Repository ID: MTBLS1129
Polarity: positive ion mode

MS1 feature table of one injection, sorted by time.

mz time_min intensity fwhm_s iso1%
220.023 8.11 4.3e3 8 -
550.423 8.11 3.2e3 17 -
794.591 8.11 6.2e3 16 -
898.543 8.13 4.6e3 10 52
740.524 8.13 5.3e3 21 -
445.335 8.13 4.5e3 15 -
339.343 8.13 4.1e3 13 -
236.070 8.14 6.3e3 9 -
666.481 8.14 3.4e3 2 50
681.575 8.14 9.2e3 4 43
301.074 8.14 7.2e3 37 -
339.183 8.14 6.2e3 3 -
812.591 8.14 5.5e3 5 -
713.439 8.14 4.2e3 1 -
682.575 8.14 4.2e3 3 24
724.540 8.15 1.9e4 15 -
413.266 8.15 1.2e4 38 29
814.569 8.15 1.1e4 14 38
380.208 8.15 9.0e3 3 24
494.316 8.15 8.4e3 39 -
378.209 8.15 3.4e3 3 24
265.253 8.15 9.5e3 4 -
425.213 8.15 7.4e3 63 23
796.589 8.15 3.7e3 12 -
651.561 8.16 5.6e3 4 43
713.448 8.16 3.7e3 2 -
218.151 8.16 3.3e3 7 -
770.583 8.18 3.9e3 2 -
792.583 8.19 1.1e4 27 36
236.070 8.19 6.2e3 4 -
719.626 8.19 5.3e3 4 49
215.092 8.19 3.6e3 30 -
399.249 8.20 3.5e3 29 -
770.573 8.21 3.3e3 4 -
229.139 8.21 9.0e3 3 -
450.290 8.21 7.6e3 86 -
383.203 8.22 9.1e3 25 -
357.137 8.22 7.6e3 78 -
473.299 8.23 1.9e4 3 24
451.316 8.23 1.6e4 3 -
494.562 8.23 8.4e3 4 33
354.283 8.23 7.8e3 45 -
428.334 8.23 5.9e3 20 -
582.369 8.24 4.4e3 16 29
163.097 8.25 3.7e3 21 -
230.141 8.25 3.2e3 2 -
139.096 8.26 3.3e3 22 -
516.383 8.27 4.0e3 24 41
431.313 8.29 5.0e3 3 24
230.144 8.29 3.2e3 2 -
247.167 8.29 4.8e3 18 -
610.575 8.29 4.4e3 4 34
445.341 8.29 3.9e3 2 -
336.325 8.30 5.4e3 3 27
137.106 8.30 3.6e3 45 -
359.240 8.30 7.5e3 48 -
236.070 8.30 6.5e3 2 -
406.265 8.30 6.1e3 11 -
768.577 8.30 6.0e3 12 -
829.546 8.31 4.4e3 8 -
189.112 8.31 3.6e3 81 -
789.555 8.32 5.1e3 15 -
445.333 8.33 4.2e3 10 -
230.141 8.33 3.4e3 3 -
229.139 8.33 1.0e4 9 -
236.073 8.33 6.4e3 5 -
261.130 8.34 8.0e3 24 -
165.112 8.34 4.0e3 30 -
166.102 8.34 6.0e3 4 -
621.436 8.35 6.3e3 15 -
343.290 8.35 3.5e3 3 -
230.138 8.35 3.3e3 4 -
312.090 8.37 5.8e3 3 22
341.302 8.37 3.7e3 3 -
140.999 8.38 6.1e3 5 -
787.601 8.39 4.8e3 6 -
633.148 8.39 4.2e3 3 55
371.099 8.39 3.5e3 3 -
788.554 8.39 1.1e4 15 -
149.082 8.39 5.2e3 126 -
248.055 8.39 4.0e3 31 -
301.076 8.39 3.6e3 5 -
162.102 8.41 3.9e3 55 -
787.616 8.41 4.5e3 6 -
663.452 8.42 1.6e4 12 -
685.433 8.42 7.2e3 13 -
709.505 8.42 5.8e3 16 27
419.350 8.43 4.8e3 3 -
522.596 8.43 1.1e4 4 39
220.023 8.43 4.8e3 7 -
872.540 8.43 3.9e3 10 -
137.105 8.44 3.4e3 4 -
708.504 8.45 1.4e4 14 -
354.282 8.45 6.1e3 13 -
776.585 8.45 4.8e3 3 -
686.437 8.45 3.3e3 8 -
234.040 8.45 1.7e4 54 -
737.515 8.46 4.9e3 4 46
762.601 8.46 4.3e3 6 -
230.141 8.46 3.3e3 6 -
229.139 8.47 9.8e3 7 -
166.105 8.47 6.7e3 54 -
694.487 8.48 3.2e3 4 24
688.534 8.48 1.8e4 4 -
689.547 8.48 9.7e3 6 33
693.493 8.48 7.8e3 2 -
118.122 8.48 7.4e3 6 -
166.102 8.48 6.0e3 4 -
220.023 8.49 5.1e3 1 18
649.463 8.50 1.4e4 4 36
247.167 8.50 4.3e3 9 -
209.201 8.51 1.9e4 2 -
284.295 8.51 1.9e4 2 -
332.332 8.51 1.6e4 1 -
312.328 8.51 1.0e4 2 -
478.331 8.51 8.1e3 3 -
316.926 8.51 4.6e3 2 -
262.130 8.51 4.5e3 2 -
132.053 8.51 3.9e3 2 -
236.070 8.51 6.6e3 12 13
471.328 8.51 3.7e3 18 -
556.458 8.52 1.8e4 4 32
606.440 8.52 8.8e3 3 -
584.487 8.52 5.0e3 4 37
811.596 8.52 4.0e3 16 40
785.584 8.52 1.7e4 24 -
540.457 8.52 4.8e3 3 35
730.536 8.52 3.1e3 8 -
217.104 8.53 8.5e3 38 -
261.130 8.53 7.9e3 8 -
473.360 8.53 7.7e3 4 -
512.430 8.53 6.3e3 4 29
248.055 8.53 3.9e3 4 -
582.368 8.53 3.2e3 15 31
787.616 8.54 3.4e3 12 -
444.329 8.55 9.2e3 14 28
229.142 8.56 9.5e3 4 -
118.122 8.56 6.6e3 5 -
787.599 8.57 3.4e3 3 -
166.105 8.58 6.7e3 38 -
413.474 8.59 1.3e4 2 -
149.023 8.59 1.3e4 4 -
261.133 8.59 7.8e3 3 -
220.026 8.59 5.9e3 2 -
429.239 8.59 5.8e3 3 27
121.028 8.59 3.3e3 4 -
163.098 8.60 3.4e3 55 -
248.059 8.61 4.2e3 3 -
733.553 8.61 9.6e3 16 -
162.103 8.62 3.4e3 25 -
165.113 8.63 3.6e3 17 -
754.532 8.65 1.2e4 19 41
756.552 8.65 5.5e3 5 -
759.570 8.65 2.0e4 43 -
550.626 8.65 6.9e3 5 43
220.023 8.65 5.6e3 7 -
248.055 8.66 4.4e3 12 -
459.301 8.66 6.0e3 3 -
403.234 8.66 3.6e3 3 -
149.082 8.67 5.0e3 48 -
236.073 8.68 5.5e3 3 -
118.064 8.69 6.2e3 3 -
279.092 8.71 1.1e4 5 18
118.122 8.72 5.8e3 2 -
234.040 8.72 2.0e4 107 -
137.107 8.72 3.7e3 19 -
220.026 8.75 5.5e3 8 -
321.312 8.75 3.5e3 3 27
577.418 8.75 3.4e3 6 -
136.021 8.77 5.3e3 27 -
236.073 8.80 4.4e3 7 -
217.107 8.81 6.5e3 4 -
463.378 8.81 3.8e3 3 38
359.235 8.82 3.9e3 4 22
312.325 8.83 9.8e3 4 23
248.055 8.84 3.9e3 9 -
441.297 8.85 7.3e3 6 -
419.315 8.86 5.2e3 6 29
463.376 8.88 3.7e3 3 -
520.508 8.88 6.6e3 8 39
781.546 8.92 6.2e3 6 -
217.107 8.94 4.8e3 2 -
806.561 8.96 5.6e3 39 -
220.026 8.98 5.0e3 9 -
312.327 9.00 1.1e4 2 -
280.098 9.00 9.5e3 1 -
167.993 9.00 7.7e3 1 -
382.314 9.00 4.1e3 2 -
179.065 9.00 3.5e3 2 -
261.130 9.01 6.1e3 8 -
236.070 9.01 3.4e3 2 16
781.552 9.02 5.8e3 26 -
733.551 9.02 3.9e3 3 -
229.142 9.03 5.9e3 4 -
220.023 9.03 4.9e3 5 -
733.558 9.03 3.5e3 6 -
229.139 9.04 5.4e3 2 -
248.055 9.07 3.5e3 23 -
761.584 9.08 3.6e3 8 -
229.142 9.11 5.2e3 3 -
